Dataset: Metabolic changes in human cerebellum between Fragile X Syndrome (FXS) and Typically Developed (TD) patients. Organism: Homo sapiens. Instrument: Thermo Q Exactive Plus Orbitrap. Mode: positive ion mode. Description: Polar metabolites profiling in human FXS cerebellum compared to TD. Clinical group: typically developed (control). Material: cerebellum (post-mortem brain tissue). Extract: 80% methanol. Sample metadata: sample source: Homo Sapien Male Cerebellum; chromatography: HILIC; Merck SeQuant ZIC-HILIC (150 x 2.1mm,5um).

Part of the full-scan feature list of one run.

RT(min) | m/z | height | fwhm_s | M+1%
11.95 | 754.868 | 8.2e4 | 19 | -
11.95 | 830.253 | 6.6e4 | 9 | -
11.95 | 154.923 | 4.1e4 | 77 | -
11.95 | 195.138 | 2.4e4 | 19 | -
11.95 | 934.108 | 2.3e4 | 9 | -
11.97 | 755.051 | 9.1e4 | 15 | -
11.97 | 830.355 | 6.7e4 | 17 | -
11.97 | 134.081 | 5.4e4 | 20 | -
11.97 | 188.092 | 3.0e4 | 26 | -
11.97 | 183.149 | 2.0e4 | 13 | -
11.99 | 755.142 | 7.6e4 | 15 | -
11.99 | 256.916 | 5.3e4 | 87 | -
11.99 | 152.107 | 4.0e4 | 13 | -
11.99 | 216.878 | 3.6e4 | 51 | -
11.99 | 120.066 | 2.5e4 | 15 | -
11.99 | 124.112 | 2.3e4 | 26 | -
11.99 | 228.123 | 2.3e4 | 9 | -
12.02 | 136.087 | 3.4e4 | 110 | -
12.02 | 187.097 | 2.2e4 | 16 | -
12.04 | 754.959 | 8.6e4 | 13 | -
12.04 | 755.233 | 7.0e4 | 25 | -
12.04 | 203.007 | 3.1e4 | 16 | -
12.04 | 776.985 | 3.1e4 | 13 | -
12.04 | 278.898 | 3.0e4 | 39 | -
12.04 | 309.041 | 2.9e4 | 28 | -
12.04 | 140.082 | 2.8e4 | 17 | -
12.04 | 100.040 | 2.5e4 | 13 | -
12.04 | 82.014 | 2.1e4 | 17 | -
12.07 | 692.297 | 5.0e4 | 13 | -
12.07 | 819.246 | 3.6e4 | 10 | -
12.07 | 73.077 | 2.7e4 | 35 | -
12.07 | 126.078 | 2.3e4 | 13 | -
12.09 | 162.907 | 5.3e4 | 80 | -
12.09 | 167.082 | 4.4e4 | 26 | -
12.09 | 119.957 | 3.3e4 | 106 | -
12.11 | 420.332 | 2.7e4 | 30 | -
12.11 | 141.102 | 2.5e4 | 29 | -
12.14 | 744.588 | 1.1e5 | 19 | -
12.14 | 224.958 | 2.9e4 | 70 | -
12.14 | 116.976 | 2.5e4 | 13 | -
12.14 | 126.103 | 2.3e4 | 10 | -
12.16 | 74.099 | 6.5e4 | 19 | -
12.16 | 212.105 | 4.8e4 | 10 | -
12.16 | 195.088 | 2.8e4 | 20 | -
12.16 | 168.102 | 2.7e4 | 36 | -
12.16 | 153.102 | 2.6e4 | 20 | -
12.16 | 285.200 | 2.5e4 | 22 | -
12.16 | 122.086 | 2.0e4 | 22 | -
12.19 | 744.861 | 9.0e4 | 25 | -
12.19 | 134.081 | 5.6e4 | 12 | -
12.19 | 137.946 | 4.1e4 | 117 | -
12.19 | 226.994 | 3.6e4 | 48 | -
12.19 | 219.174 | 3.1e4 | 31 | -
12.19 | 353.207 | 2.6e4 | 45 | -
12.19 | 673.655 | 2.3e4 | 13 | -
12.21 | 255.097 | 1.8e5 | 28 | -
12.21 | 744.497 | 5.9e4 | 12 | -
12.21 | 124.041 | 4.0e4 | 57 | -
12.21 | 819.345 | 3.8e4 | 16 | -
12.21 | 184.889 | 3.6e4 | 44 | -
12.21 | 300.906 | 3.0e4 | 15 | -
12.21 | 120.066 | 2.6e4 | 13 | -
12.21 | 147.065 | 2.6e4 | 10 | -
12.21 | 182.009 | 2.2e4 | 17 | -
12.21 | 238.936 | 1.9e4 | 9 | -
12.24 | 682.705 | 5.1e4 | 17 | -
12.24 | 212.105 | 5.0e4 | 17 | -
12.24 | 220.894 | 3.0e4 | 7 | -
12.24 | 228.123 | 2.5e4 | 12 | -
12.26 | 744.770 | 1.5e5 | 9 | -
12.26 | 744.679 | 1.0e5 | 15 | -
12.26 | 744.952 | 6.8e4 | 16 | -
12.26 | 988.702 | 5.7e4 | 12 | -
12.26 | 82.014 | 2.7e4 | 10 | -
12.26 | 114.055 | 2.5e4 | 38 | -
12.28 | 988.643 | 3.9e4 | 15 | -
12.28 | 132.077 | 2.5e4 | 9 | -
12.31 | 214.180 | 3.1e4 | 38 | -
12.31 | 418.379 | 2.7e4 | 16 | -
12.31 | 156.158 | 2.5e4 | 26 | -
12.31 | 100.040 | 2.4e4 | 10 | -
12.31 | 98.060 | 2.3e4 | 26 | -
12.33 | 136.112 | 2.9e4 | 13 | -
12.33 | 208.133 | 2.5e4 | 32 | -
12.33 | 239.106 | 2.4e4 | 10 | -
12.33 | 216.159 | 2.4e4 | 22 | -
12.36 | 134.081 | 5.2e4 | 12 | -
12.36 | 140.082 | 2.9e4 | 17 | -
12.36 | 294.206 | 2.8e4 | 67 | -
12.36 | 241.216 | 2.3e4 | 16 | -
12.38 | 94.066 | 3.5e4 | 238 | -
12.38 | 107.050 | 2.6e4 | 13 | -
12.41 | 202.144 | 3.2e4 | 12 | -
12.43 | 304.175 | 2.5e4 | 9 | -
12.43 | 180.138 | 2.4e4 | 39 | -
12.45 | 365.105 | 5.9e4 | 28 | -
12.45 | 147.105 | 4.9e4 | 12 | -
12.45 | 164.092 | 3.5e4 | 13 | -
12.45 | 183.102 | 3.0e4 | 61 | -
12.45 | 685.203 | 2.7e4 | 19 | -
12.45 | 119.090 | 2.7e4 | 52 | -
12.45 | 159.033 | 2.6e4 | 13 | -
12.45 | 289.053 | 2.5e4 | 17 | -
12.45 | 311.036 | 2.3e4 | 15 | -
12.48 | 207.051 | 7.3e4 | 19 | -
12.48 | 212.105 | 6.6e4 | 25 | -
12.48 | 301.009 | 4.9e4 | 20 | -
12.48 | 146.165 | 4.9e4 | 29 | -
12.48 | 147.118 | 4.2e4 | 12 | -
12.48 | 183.149 | 3.7e4 | 13 | -
12.48 | 234.185 | 3.4e4 | 45 | -
12.48 | 209.069 | 2.7e4 | 20 | -
12.48 | 160.181 | 2.2e4 | 17 | -
12.50 | 333.169 | 1.8e5 | 20 | -
12.50 | 148.110 | 8.0e4 | 13 | -
12.50 | 212.086 | 6.6e4 | 97 | -
12.50 | 185.069 | 5.9e4 | 12 | -
12.50 | 443.253 | 4.3e4 | 9 | -
12.50 | 351.133 | 4.3e4 | 15 | -
12.50 | 209.075 | 3.5e4 | 10 | -
12.50 | 988.583 | 3.2e4 | 15 | -
12.50 | 227.010 | 2.7e4 | 13 | -
12.50 | 325.220 | 2.6e4 | 19 | -
12.53 | 246.054 | 1.0e5 | 17 | -
12.53 | 371.120 | 6.7e4 | 16 | -
12.53 | 225.014 | 6.4e4 | 20 | -
12.53 | 215.094 | 4.0e4 | 70 | -
12.53 | 423.182 | 3.5e4 | 9 | -
12.53 | 210.109 | 3.1e4 | 12 | -
12.53 | 373.115 | 2.5e4 | 6 | -
12.53 | 342.950 | 2.5e4 | 13 | -
12.53 | 197.154 | 2.2e4 | 12 | -
12.55 | 349.138 | 1.2e5 | 15 | -
12.55 | 176.092 | 3.1e4 | 55 | -
12.55 | 364.121 | 3.0e4 | 16 | -
12.55 | 97.040 | 2.8e4 | 97 | -
12.55 | 87.056 | 2.8e4 | 58 | -
12.55 | 200.069 | 2.6e4 | 12 | -
12.55 | 125.082 | 2.4e4 | 15 | -
12.57 | 243.025 | 7.2e4 | 25 | -
12.57 | 212.085 | 6.7e4 | 62 | -
12.57 | 359.164 | 3.8e4 | 12 | -
12.57 | 381.079 | 3.5e4 | 19 | -
12.57 | 247.043 | 3.2e4 | 22 | -
12.57 | 297.242 | 3.2e4 | 100 | -
12.57 | 313.176 | 3.1e4 | 113 | -
12.57 | 158.992 | 2.6e4 | 20 | -
12.57 | 139.087 | 2.3e4 | 23 | -
12.60 | 134.081 | 5.7e4 | 13 | -
12.60 | 245.057 | 5.3e4 | 17 | -
12.60 | 218.186 | 4.9e4 | 17 | -
12.60 | 231.069 | 4.7e4 | 23 | -
12.60 | 445.165 | 4.6e4 | 16 | -
12.60 | 245.020 | 3.5e4 | 25 | -
12.60 | 124.112 | 2.6e4 | 23 | -
12.62 | 322.991 | 4.8e4 | 25 | -
12.62 | 181.122 | 3.8e4 | 46 | -
12.62 | 308.997 | 3.6e4 | 19 | -
12.62 | 125.107 | 3.4e4 | 22 | -
12.62 | 160.108 | 3.0e4 | 46 | -
12.62 | 136.112 | 3.0e4 | 51 | -
12.65 | 147.055 | 3.3e4 | 20 | -
12.65 | 202.144 | 3.1e4 | 17 | -
12.65 | 147.065 | 2.4e4 | 13 | -
12.65 | 192.138 | 2.4e4 | 15 | -
12.67 | 88.079 | 5.8e4 | 15 | -
12.67 | 134.081 | 4.8e4 | 9 | -
12.67 | 172.112 | 3.5e4 | 78 | -
12.70 | 753.519 | 3.6e4 | 13 | -
12.70 | 174.149 | 2.6e4 | 12 | -
12.72 | 219.174 | 3.0e4 | 12 | -
12.72 | 150.991 | 2.1e4 | 16 | -
12.74 | 112.018 | 3.3e4 | 100 | -
12.74 | 171.157 | 3.0e4 | 86 | -
12.74 | 213.148 | 2.5e4 | 15 | -
12.77 | 714.390 | 4.8e4 | 7 | -
12.77 | 124.087 | 3.6e4 | 7 | -
12.77 | 117.066 | 2.6e4 | 17 | -
12.77 | 309.041 | 2.4e4 | 13 | -
12.79 | 182.009 | 2.6e4 | 55 | -
12.79 | 100.040 | 2.4e4 | 15 | -
12.82 | 714.475 | 1.6e5 | 17 | 61
12.82 | 367.134 | 1.4e5 | 12 | -
12.82 | 659.978 | 6.3e4 | 15 | -
12.82 | 134.081 | 5.8e4 | 13 | -
12.82 | 857.567 | 4.3e4 | 23 | -
12.82 | 419.022 | 2.7e4 | 7 | -
12.82 | 142.098 | 2.1e4 | 12 | -
12.82 | 183.186 | 2.1e4 | 22 | -
12.84 | 344.058 | 2.1e5 | 10 | -
12.84 | 714.725 | 1.3e5 | 16 | -
12.84 | 659.670 | 4.7e4 | 13 | -
12.84 | 304.066 | 3.8e4 | 10 | -
12.84 | 489.361 | 2.8e4 | 48 | -
12.84 | 199.169 | 2.2e4 | 13 | -
12.87 | 779.517 | 1.0e5 | 25 | -
12.87 | 779.791 | 7.8e4 | 17 | -
12.87 | 366.040 | 5.7e4 | 10 | -
12.87 | 360.032 | 5.5e4 | 7 | -
12.87 | 155.047 | 2.3e4 | 19 | -
12.89 | 714.642 | 1.9e5 | 19 | -
12.89 | 714.808 | 1.6e5 | 22 | -
12.89 | 714.893 | 1.2e5 | 25 | -
12.89 | 779.700 | 1.1e5 | 16 | -
12.89 | 857.667 | 3.7e4 | 6 | -
12.91 | 779.427 | 7.4e4 | 25 | -
12.94 | 705.305 | 1.4e5 | 23 | -
12.94 | 386.206 | 6.8e4 | 13 | -
12.94 | 158.093 | 6.6e4 | 15 | -
12.94 | 768.875 | 5.6e4 | 17 | -
12.94 | 845.963 | 5.6e4 | 15 | -
12.94 | 857.367 | 3.7e4 | 13 | -
12.94 | 307.948 | 2.8e4 | 17 | -
12.94 | 173.165 | 2.4e4 | 16 | -
12.96 | 219.109 | 1.6e5 | 19 | -
12.96 | 219.083 | 7.2e4 | 19 | -
12.96 | 659.824 | 6.7e4 | 22 | -
12.96 | 130.098 | 6.4e4 | 19 | -
12.96 | 253.020 | 5.7e4 | 15 | -
12.96 | 231.039 | 3.6e4 | 10 | -
12.96 | 200.863 | 2.5e4 | 17 | -
12.99 | 714.558 | 1.4e5 | 9 | -
12.99 | 176.116 | 1.4e5 | 17 | -
12.99 | 769.059 | 1.3e5 | 16 | -
12.99 | 659.747 | 6.5e4 | 7 | -
12.99 | 213.075 | 5.5e4 | 16 | -
12.99 | 846.164 | 4.5e4 | 12 | -
12.99 | 129.114 | 3.8e4 | 15 | -
12.99 | 200.201 | 3.3e4 | 125 | -
12.99 | 219.028 | 2.3e4 | 12 | -
13.01 | 705.222 | 1.6e5 | 16 | -
13.01 | 705.389 | 1.3e5 | 12 | -
13.01 | 779.609 | 1.0e5 | 7 | -
13.01 | 769.514 | 8.4e4 | 13 | -
13.01 | 779.336 | 8.4e4 | 13 | -
13.01 | 651.206 | 6.0e4 | 7 | -
13.01 | 81.070 | 2.6e4 | 42 | -
13.01 | 168.102 | 2.6e4 | 46 | -
13.01 | 149.096 | 2.5e4 | 7 | -
13.01 | 98.060 | 2.2e4 | 15 | -
13.01 | 174.149 | 2.0e4 | 12 | -
13.03 | 705.472 | 6.7e4 | 23 | -
13.03 | 134.081 | 6.1e4 | 20 | -
13.03 | 768.967 | 5.9e4 | 22 | -
13.03 | 272.065 | 3.6e4 | 22 | -
13.03 | 126.103 | 2.3e4 | 20 | -
13.06 | 769.241 | 1.6e5 | 15 | -
13.06 | 769.423 | 1.4e5 | 17 | -
13.06 | 846.063 | 4.4e4 | 20 | -
13.06 | 208.133 | 2.8e4 | 22 | -
13.06 | 316.284 | 2.0e4 | 12 | -
13.08 | 705.055 | 1.8e5 | 16 | -
13.08 | 192.138 | 3.3e4 | 49 | -
13.08 | 216.159 | 2.7e4 | 23 | -
13.11 | 769.150 | 1.4e5 | 31 | -
13.11 | 769.331 | 1.3e5 | 9 | -
13.11 | 715.059 | 7.5e4 | 30 | -
13.11 | 294.227 | 2.8e4 | 23 | -
13.11 | 199.133 | 2.8e4 | 48 | -
13.11 | 123.081 | 2.3e4 | 22 | -
13.11 | 199.169 | 2.1e4 | 20 | -
13.13 | 651.052 | 6.8e4 | 9 | -
13.13 | 650.898 | 6.3e4 | 19 | -
13.13 | 164.107 | 3.5e4 | 68 | -
13.13 | 258.939 | 3.2e4 | 134 | -
13.13 | 213.148 | 2.8e4 | 23 | -
13.13 | 258.206 | 2.4e4 | 12 | -
13.13 | 239.128 | 2.3e4 | 20 | -
13.16 | 122.077 | 4.9e4 | 29 | -
13.16 | 260.172 | 3.7e4 | 19 | -
13.16 | 140.996 | 2.5e4 | 19 | -
13.16 | 159.149 | 2.3e4 | 25 | -
13.18 | 704.971 | 7.9e4 | 28 | -
13.18 | 124.041 | 4.0e4 | 16 | -
13.18 | 229.235 | 3.0e4 | 25 | -
13.18 | 87.056 | 3.0e4 | 36 | -
13.18 | 89.073 | 3.0e4 | 71 | -
13.18 | 137.025 | 2.2e4 | 19 | -
13.20 | 201.976 | 4.0e4 | 115 | -
13.20 | 114.055 | 3.2e4 | 161 | -
13.20 | 117.066 | 3.0e4 | 38 | -
13.20 | 353.207 | 2.7e4 | 29 | -
13.20 | 125.107 | 2.6e4 | 23 | -
13.20 | 198.962 | 2.2e4 | 16 | -
13.23 | 297.242 | 3.2e4 | 83 | -
13.23 | 237.955 | 3.1e4 | 105 | -
13.23 | 304.175 | 2.9e4 | 22 | -
13.23 | 214.981 | 2.7e4 | 45 | -
13.23 | 216.878 | 2.5e4 | 23 | -
13.23 | 203.007 | 2.5e4 | 28 | -
13.23 | 156.918 | 2.2e4 | 16 | -
13.25 | 399.250 | 2.5e4 | 13 | -
13.25 | 213.185 | 2.4e4 | 16 | -
13.25 | 253.180 | 1.9e4 | 15 | -
13.28 | 420.332 | 2.8e4 | 46 | -
13.28 | 370.201 | 2.1e4 | 9 | -
13.30 | 219.027 | 3.7e4 | 30 | -
13.30 | 650.974 | 3.3e4 | 10 | -
13.30 | 155.920 | 2.9e4 | 19 | -
13.33 | 256.916 | 4.9e4 | 216 | -
13.33 | 164.092 | 2.4e4 | 16 | -
13.33 | 258.170 | 2.3e4 | 12 | -
13.33 | 107.049 | 2.3e4 | 35 | -
13.33 | 227.164 | 2.2e4 | 12 | -
13.35 | 212.091 | 1.3e5 | 19 | -
13.35 | 174.112 | 2.7e4 | 39 | -
13.35 | 307.948 | 2.6e4 | 49 | -
13.35 | 184.170 | 2.2e4 | 13 | -
13.37 | 131.082 | 2.2e4 | 35 | -
13.40 | 200.863 | 3.0e4 | 19 | -
13.40 | 73.077 | 2.3e4 | 29 | -
13.40 | 149.096 | 2.3e4 | 28 | -
13.40 | 249.929 | 2.1e4 | 10 | -
13.40 | 84.045 | 1.9e4 | 15 | -
13.42 | 115.954 | 4.0e4 | 385 | -
13.42 | 124.041 | 3.7e4 | 23 | -
13.42 | 221.074 | 3.3e4 | 138 | -
13.42 | 212.081 | 2.3e4 | 23 | -
13.45 | 134.081 | 6.0e4 | 22 | -
13.45 | 212.105 | 5.4e4 | 35 | -
13.45 | 189.135 | 2.6e4 | 12 | -
13.45 | 182.190 | 2.6e4 | 22 | -
13.45 | 213.148 | 2.1e4 | 6 | -
13.45 | 165.102 | 2.0e4 | 15 | -
13.47 | 209.154 | 2.6e4 | 32 | -
13.47 | 174.149 | 2.2e4 | 32 | -
13.47 | 247.897 | 2.1e4 | 9 | -
13.47 | 159.157 | 2.0e4 | 16 | -
13.49 | 238.952 | 3.2e4 | 160 | -
13.49 | 120.066 | 2.3e4 | 32 | -
13.52 | 250.927 | 5.1e4 | 224 | -
13.52 | 258.206 | 2.7e4 | 22 | -
13.52 | 173.165 | 2.7e4 | 33 | -
13.54 | 150.991 | 3.0e4 | 51 | -
13.54 | 198.149 | 2.0e4 | 9 | -
13.54 | 230.139 | 1.9e4 | 16 | -
13.54 | 336.311 | 1.8e4 | 12 | -
13.59 | 256.263 | 3.0e4 | 17 | -
13.59 | 437.345 | 2.9e4 | 28 | -
13.59 | 182.118 | 2.7e4 | 9 | -
13.59 | 147.055 | 2.5e4 | 35 | -
13.59 | 126.078 | 2.4e4 | 49 | -
13.62 | 227.164 | 2.3e4 | 15 | -
13.62 | 255.232 | 2.3e4 | 25 | -
13.62 | 183.149 | 2.2e4 | 35 | -
13.62 | 123.081 | 2.2e4 | 29 | -
13.62 | 253.216 | 2.1e4 | 12 | -
13.64 | 74.095 | 5.8e4 | 35 | -
13.66 | 418.379 | 3.1e4 | 48 | -
13.66 | 249.929 | 2.3e4 | 26 | -
13.66 | 536.165 | 2.1e4 | 19 | -
13.66 | 258.170 | 2.1e4 | 25 | -
13.69 | 115.095 | 2.6e4 | 38 | -
13.69 | 221.928 | 2.6e4 | 39 | -
13.69 | 201.112 | 2.4e4 | 22 | -
13.69 | 211.096 | 1.9e4 | 7 | -
13.71 | 129.066 | 3.5e4 | 83 | -
13.74 | 124.041 | 3.8e4 | 31 | -
13.74 | 169.097 | 2.6e4 | 33 | -
13.74 | 238.936 | 2.5e4 | 49 | -
13.74 | 229.236 | 2.3e4 | 17 | -
13.76 | 87.045 | 2.6e4 | 57 | -
13.76 | 254.898 | 2.5e4 | 45 | -
13.76 | 182.190 | 2.3e4 | 28 | -
13.76 | 132.077 | 2.2e4 | 29 | -
13.76 | 213.185 | 1.9e4 | 9 | -
13.79 | 180.903 | 2.9e4 | 19 | -
13.79 | 160.108 | 2.3e4 | 48 | -
13.79 | 182.009 | 2.3e4 | 6 | -
13.81 | 134.081 | 5.8e4 | 25 | -
13.81 | 286.958 | 2.1e4 | 16 | -
13.83 | 169.122 | 2.7e4 | 31 | -
13.83 | 116.976 | 2.6e4 | 22 | -
13.83 | 209.154 | 2.1e4 | 19 | -
13.86 | 308.007 | 3.1e4 | 23 | -
13.86 | 171.157 | 2.7e4 | 71 | -
13.86 | 137.025 | 2.6e4 | 67 | -
13.86 | 239.106 | 2.5e4 | 19 | -
13.86 | 365.105 | 2.5e4 | 20 | -
13.86 | 316.284 | 2.5e4 | 22 | -
13.86 | 155.047 | 1.9e4 | 15 | -
13.88 | 353.207 | 2.2e4 | 10 | -
13.88 | 98.060 | 1.8e4 | 22 | -
13.91 | 97.065 | 2.9e4 | 25 | -
13.91 | 187.096 | 2.3e4 | 9 | -
13.91 | 159.149 | 1.9e4 | 7 | -
13.93 | 213.148 | 2.5e4 | 49 | -
13.93 | 285.181 | 2.4e4 | 31 | -
13.93 | 120.066 | 2.1e4 | 12 | -
13.93 | 151.087 | 2.0e4 | 15 | -
13.95 | 136.112 | 2.9e4 | 39 | -
13.95 | 190.050 | 2.4e4 | 46 | -
13.95 | 204.123 | 2.1e4 | 22 | -
13.95 | 151.075 | 2.0e4 | 6 | -
13.95 | 195.088 | 1.9e4 | 10 | -
13.95 | 170.154 | 1.8e4 | 10 | -
13.98 | 88.073 | 4.2e4 | 87 | -
13.98 | 166.123 | 2.6e4 | 29 | -
13.98 | 224.881 | 2.4e4 | 13 | -
13.98 | 308.279 | 2.1e4 | 29 | -
